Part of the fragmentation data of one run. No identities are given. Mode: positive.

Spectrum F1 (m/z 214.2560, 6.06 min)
Strong (over 50%) | 214.2560
Medium (15 to 50%) | 174.0937, 188.1084
Weak (up to 15%) | 160.0761, 202.1245, 148.0754, 119.0874, 134.0598, 190.1253, 147.0708, 93.0698, 189.1158, 158.1010, 97.0666

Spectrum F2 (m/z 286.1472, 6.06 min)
Strong (over 50%) | 201.0568
Medium (15 to 50%) | 135.0469, 171.0472, 143.0519, 202.0584, 286.1480
Weak (up to 15%) | 115.0558, 173.0618, 151.0994, 159.0455, 112.0773, 138.0894

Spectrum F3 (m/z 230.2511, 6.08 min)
Strong (over 50%) | 230.2513
Medium (15 to 50%) | 212.2409
Weak (up to 15%) | 176.1103, 204.1393, 160.0762, 161.0862, 188.1109, 134.0615, 213.2339, 174.0917

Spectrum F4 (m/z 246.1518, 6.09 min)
Strong (over 50%) | 202.1251, 174.0929
Medium (15 to 50%) | 188.1093, 162.0550, 203.1303
Weak (up to 15%) | 200.1064, 160.0774, 218.1539, 148.0799, 190.0878, 228.1405, 158.0983, 144.0468, 175.1011

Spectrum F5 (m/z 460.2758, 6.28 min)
Strong (over 50%) | 119.0873, 135.0818
Weak (up to 15%) | 120.0894, 107.0867, 133.0674, 281.1418, 129.0550, 136.0854, 415.2188, 111.0461, 85.0302, 147.0683, 91.0552

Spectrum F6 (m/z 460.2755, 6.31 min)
Strong (over 50%) | 119.0869
Medium (15 to 50%) | 135.0821
Weak (up to 15%) | 120.0900, 107.0877, 285.2455, 129.0560, 136.0880, 147.0678, 415.2175, 281.1424, 133.0648, 111.0452

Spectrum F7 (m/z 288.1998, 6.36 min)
Strong (over 50%) | 200.1468
Medium (15 to 50%) | 172.1142, 218.1553, 162.1302, 146.0977, 201.0560, 125.0980, 156.0826, 135.0446, 195.1406, 144.0829
Weak (up to 15%) | 201.1494, 164.1095, 106.0672

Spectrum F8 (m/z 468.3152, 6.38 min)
Strong (over 50%) | 184.0755
Medium (15 to 50%) | 104.1085, 468.3138
Weak (up to 15%) | 125.0023, 185.0793, 285.2446, 450.3038, 86.0998, 258.1134

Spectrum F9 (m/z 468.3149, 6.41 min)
Strong (over 50%) | 184.0757
Medium (15 to 50%) | 104.1084
Weak (up to 15%) | 468.3147, 125.0014, 285.2455, 185.0792, 86.0983, 450.3033, 258.1142

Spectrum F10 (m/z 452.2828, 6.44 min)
Strong (over 50%) | 311.2636
Medium (15 to 50%) | 312.2654
Weak (up to 15%) | 285.2458, 280.2686, 149.1355, 135.1183, 81.0718, 95.0864

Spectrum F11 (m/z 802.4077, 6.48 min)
Strong (over 50%) | 556.3110, 337.2772
Medium (15 to 50%) | 557.3160, 338.2832, 538.2977
Weak (up to 15%) | 586.3245, 140.0717, 152.0718, 802.4050, 220.0424, 539.3047, 604.3459, 478.2976, 294.0822

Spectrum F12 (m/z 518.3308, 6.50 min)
Strong (over 50%) | 184.0756
Medium (15 to 50%) | 518.3311, 104.1092
Weak (up to 15%) | 479.2217, 86.0996, 185.0800, 500.3182, 125.0013, 258.1116, 146.9847, 105.1117, 335.2610

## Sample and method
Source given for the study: food metagenome
Mass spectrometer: maXis
Preparation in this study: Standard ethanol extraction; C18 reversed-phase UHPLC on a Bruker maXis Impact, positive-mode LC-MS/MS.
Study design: Untargeted metabolomics of diverse complex food samples, including condiments, sauces, spices and sweeteners, extracted with ethanol. The study is a survey of food chemistry with no designed group comparison.
This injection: extract: ethanol; method: C18 RP-UHPLC, positive mode, maXis Impact; material: Philadelphia cream cheese
Project: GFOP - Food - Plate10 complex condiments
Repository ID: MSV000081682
